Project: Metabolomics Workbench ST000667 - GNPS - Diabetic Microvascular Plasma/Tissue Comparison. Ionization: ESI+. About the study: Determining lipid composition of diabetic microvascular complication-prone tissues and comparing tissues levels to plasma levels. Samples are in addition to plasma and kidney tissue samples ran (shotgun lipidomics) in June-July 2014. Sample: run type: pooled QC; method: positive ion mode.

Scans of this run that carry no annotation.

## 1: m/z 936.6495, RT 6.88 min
[163.0570 2] [184.0735 9] [311.2482 1] [313.2721 15]
[339.2857 12] [339.3147 1] [577.5187 37] [595.5262 21]
[633.3737 1] [683.5918 1] [742.5552 5] [757.5752 2]
[807.3385 2] [810.5841 3] [810.6080 1] [863.4275 4]
[919.4966 22] [919.6518 5] [933.7035 2] [936.6423 100]

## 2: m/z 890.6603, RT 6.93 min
[264.2685 12] [587.5381 4] [612.6057 10] [630.6144 24]
[648.6238 4] [787.4507 3] [792.6672 100] [810.6756 27]
[830.4963 7] [872.6120 3]

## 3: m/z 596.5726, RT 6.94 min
[59.0626 14] [250.2535 1] [264.2641 4] [325.2352 5]
[353.2695 5] [477.3787 4] [520.4905 4] [560.5264 2]
[561.4476 7] [578.5247 2] [578.5519 11] [596.5699 100]

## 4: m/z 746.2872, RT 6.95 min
[184.0731 34] [185.0765 3] [603.5314 12] [604.5345 100]
[605.5388 31]

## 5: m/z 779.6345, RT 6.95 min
[184.0733 17] [185.0753 3] [186.0830 2] [594.5702 2]
[604.5311 2] [637.5513 6] [638.5511 73] [720.5837 13]
[721.5886 100]

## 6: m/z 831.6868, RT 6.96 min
[184.0734 21] [185.0761 1] [308.2904 1] [467.3583 4]
[593.5571 1] [603.5259 6] [603.5738 1] [604.5311 1]
[633.5811 1] [633.6362 1] [645.5762 5] [646.5447 1]
[646.5723 10] [646.5951 7] [650.6329 1] [651.6115 1]
[651.6444 5] [669.6459 3] [744.5437 4] [744.5821 2]
[771.6115 1] [772.5468 3] [773.5494 1] [773.5792 3]
[773.6245 3] [774.5883 1] [774.6155 2] [787.5744 1]
[801.5437 1] [813.6235 1] [813.6760 5] [831.6865 100]

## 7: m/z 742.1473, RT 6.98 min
[264.2694 22] [379.2810 26] [561.5454 95] [600.5474 65]
[626.5283 100]

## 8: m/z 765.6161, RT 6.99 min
[86.0958 1] [184.0724 14] [185.0768 2] [262.2512 2]
[341.3083 1] [376.2596 2] [378.2757 3] [379.2695 2]
[379.2879 1] [387.2864 4] [388.2895 6] [389.2974 1]
[390.3071 2] [401.3087 1] [402.3071 1] [574.5533 1]
[580.5361 4] [603.5164 1] [603.5416 3] [604.5287 4]
[623.5245 1] [624.5394 21] [627.5292 7] [628.5216 1]
[628.5521 2] [667.4560 1] [744.5568 5] [745.5553 5]
[763.1025 1] [765.6106 100]

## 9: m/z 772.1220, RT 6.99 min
[184.0727 34] [185.0775 4] [262.2521 3] [341.3059 3]
[342.3085 6] [343.3072 4] [344.3169 2] [574.5525 5]
[592.5652 5] [610.5737 5] [628.5334 20] [629.5363 21]
[630.5405 100] [631.5386 4] [736.6074 9] [754.6136 7]

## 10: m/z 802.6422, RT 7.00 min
[184.0727 18] [413.3016 4] [603.5304 6] [653.5438 3]
[661.5514 3] [744.5846 100]

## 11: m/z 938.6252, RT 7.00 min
[184.0707 13] [603.5231 7] [744.5854 100]

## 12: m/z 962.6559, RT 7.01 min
[184.0724 9] [195.0356 4] [339.2864 1] [341.3028 2]
[603.5289 2] [627.5312 28] [709.5161 2] [768.5569 33]
[962.6553 100]

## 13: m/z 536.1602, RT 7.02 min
[147.0675 5] [149.0461 14] [225.0395 6] [265.0142 2]
[281.0488 87] [299.0648 15] [324.9939 7] [326.9703 34]
[341.0185 24] [415.0363 34] [503.1161 35] [519.1370 23]
[536.1631 100]

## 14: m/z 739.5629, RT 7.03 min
[203.1789 4] [204.1832 4] [269.2275 10] [270.2329 5]
[280.2993 4] [281.2995 6] [284.2906 5] [293.2820 4]
[294.2838 5] [331.2844 3] [361.2732 94] [362.2755 100]
[378.2757 61] [379.2772 54] [435.3128 4] [484.2771 6]
[485.2806 12] [532.5458 3] [550.5521 28] [597.5281 6]
[598.5256 74] [624.4970 5] [721.5379 8]

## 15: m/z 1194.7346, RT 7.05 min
[289.1508 5] [588.3097 4] [614.3210 4] [713.3994 2]
[716.3715 2] [781.4977 2] [826.4698 2] [831.0328 4]
[887.5703 3] [888.0804 3] [937.1068 7] [993.6497 6]
[994.1543 3] [1014.5640 4] [1050.1925 9] [1050.6866 2]
[1087.3340 6] [1087.6655 4] [1120.3553 31] [1120.6869 16]
[1123.7279 6] [1139.3699 6] [1173.2585 8] [1173.7633 2]
[1177.3820 2] [1177.7069 10] [1178.0405 5] [1183.0337 2]
[1183.3787 100] [1183.7137 39] [1184.0403 3] [1189.0579 8]
[1189.3955 4] [1194.7429 5]

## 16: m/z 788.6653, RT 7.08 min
[184.0738 45] [185.0788 3] [262.2513 4] [265.2498 2]
[339.2910 3] [352.2891 2] [492.3371 3] [561.5276 6]
[568.5665 8] [603.5293 100] [725.4808 3] [730.5784 15]
[784.5692 4] [784.6082 5]

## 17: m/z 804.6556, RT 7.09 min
[184.0729 16] [619.5645 5] [746.6040 100] [804.6530 12]

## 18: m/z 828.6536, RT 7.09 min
[184.0734 14] [648.6287 3] [770.6025 100] [810.6747 3]
[828.6550 22]

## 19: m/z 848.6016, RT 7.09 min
[125.0008 2] [184.0734 100] [185.0754 4] [385.2700 6]
[660.5968 3] [661.5862 11] [661.6177 26] [662.5850 11]
[663.5873 19] [663.6118 16] [770.6063 21] [790.5719 8]
[790.6201 33] [790.6771 6]

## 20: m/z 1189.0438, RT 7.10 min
[184.0764 9] [289.1505 5] [600.4987 11] [759.6190 28]
[759.6458 12] [760.6454 14] [762.5897 51] [762.6104 15]
[763.6167 12] [785.5858 30] [820.6377 41] [844.5908 13]
[1120.3280 44] [1120.6635 10] [1120.7107 19] [1183.3463 20]
[1183.3884 100] [1183.7303 65]

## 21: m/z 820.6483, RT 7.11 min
[184.0735 17] [635.5848 3] [762.5965 100]

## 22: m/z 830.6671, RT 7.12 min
[184.0735 12] [645.5762 3] [762.5902 2] [772.6166 100]
[830.6702 21]

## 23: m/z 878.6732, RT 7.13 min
[184.0735 10] [264.2680 4] [618.6186 7] [780.6646 29]
[798.6742 6] [820.6154 100] [878.6785 11]

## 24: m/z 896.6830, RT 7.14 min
[116.9696 5] [184.0733 9] [195.0352 39] [313.2740 14]
[339.2887 25] [364.2624 13] [390.2783 7] [537.5247 11]
[555.5315 10] [561.5214 13] [619.6143 5] [702.5377 91]
[711.6171 5] [781.6628 12] [781.6928 4] [799.6725 2]
[838.6263 100] [879.6187 4] [879.6572 5] [896.6784 18]

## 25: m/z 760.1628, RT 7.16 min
[86.0976 2] [124.9998 3] [184.0735 100] [741.6227 3]

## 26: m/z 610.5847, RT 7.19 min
[59.0623 21] [252.2669 1] [264.2667 10] [282.2766 2]
[311.2560 2] [312.2584 2] [313.2680 2] [328.3158 1]
[337.2748 1] [338.2723 3] [339.2818 2] [355.0727 1]
[534.5279 4] [552.5353 1] [562.5579 1] [574.4796 1]
[574.5544 4] [575.4919 8] [592.5677 12] [593.4934 2]
[593.5135 1] [608.6570 1] [610.5815 100]

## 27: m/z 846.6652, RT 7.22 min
[184.0729 12] [788.6125 100] [846.6660 14]

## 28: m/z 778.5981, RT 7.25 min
[385.2705 3] [386.2757 4] [387.2815 4] [389.3034 29]
[390.2748 12] [512.3098 2] [637.5515 100]

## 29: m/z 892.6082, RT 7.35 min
[264.2683 14] [589.5502 9] [614.6190 9] [632.6311 23]
[650.6444 3] [707.5930 4] [794.6818 100] [808.5786 2]
[812.6921 25] [834.6074 2] [874.6260 4]

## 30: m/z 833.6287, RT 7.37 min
[184.0731 32] [264.2687 4] [467.3616 7] [605.5458 6]
[626.5923 4] [647.5931 9] [648.5950 100] [650.5828 17]
[653.6030 3] [746.5491 2] [746.5748 4] [774.5719 25]
[775.6501 3] [815.6565 8] [815.6948 4]

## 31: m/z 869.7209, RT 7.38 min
[184.0724 25] [451.2908 4] [683.5944 3] [684.5964 36]
[793.6601 2] [809.5753 2] [811.6631 100] [869.7103 18]

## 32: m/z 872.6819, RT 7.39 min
[184.0732 11] [687.6143 11] [814.6268 100] [872.6784 18]

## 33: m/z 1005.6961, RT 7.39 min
[184.0736 16] [778.6002 3] [811.5839 2] [811.6634 100]
[1005.6909 27]

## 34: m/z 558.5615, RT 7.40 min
[95.0851 2] [264.2696 12] [285.2414 55] [313.2724 75]
[521.7969 3] [523.4682 100] [541.4120 8] [541.4754 4]
[558.5563 7]

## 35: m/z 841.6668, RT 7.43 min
[184.0730 60] [185.0758 8] [264.2679 6] [603.5836 4]
[614.5815 4] [626.5823 33] [628.5986 3] [644.5931 35]
[662.6052 4] [765.6431 13] [783.6553 3] [806.6455 100]
[824.6555 56]

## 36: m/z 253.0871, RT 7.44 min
[59.0638 41] [88.9381 4] [92.9321 2] [114.9511 3]
[116.9685 83] [134.9806 6] [152.9871 3] [195.0363 100]

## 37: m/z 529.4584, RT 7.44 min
[57.0743 4] [71.0914 2] [85.1037 2] [147.0453 1]
[147.0778 1] [149.0604 1] [161.0957 9] [165.0546 3]
[177.1306 1] [179.1026 1] [203.1066 6] [217.1622 3]
[219.1725 9] [219.1875 4] [221.1216 1] [233.1896 2]
[235.1669 20] [259.1650 7] [473.3954 2] [487.4475 12]
[527.7490 5] [529.4615 100]

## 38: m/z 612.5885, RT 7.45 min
[266.2832 8] [284.2929 6] [328.3214 5] [576.5730 7]
[577.5140 11] [594.5767 100] [612.5889 71]

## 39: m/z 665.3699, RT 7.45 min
[159.0801 14] [159.0888 3] [177.0921 7] [193.0381 4]
[215.0824 9] [215.1418 28] [215.1572 8] [217.0149 2]
[241.0509 4] [241.0652 11] [259.0726 9] [271.1992 8]
[279.1152 17] [297.1288 9] [305.0338 8] [315.1266 19]
[361.0933 22] [417.1437 12] [417.1628 9] [503.3075 5]
[511.1949 25] [548.5392 7] [549.2610 3] [567.2598 100]
[623.3241 70] [665.3752 78]

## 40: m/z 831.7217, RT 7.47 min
[124.9999 2] [184.0733 100] [772.6133 4] [773.6198 76]
[813.6811 2] [814.6608 2]
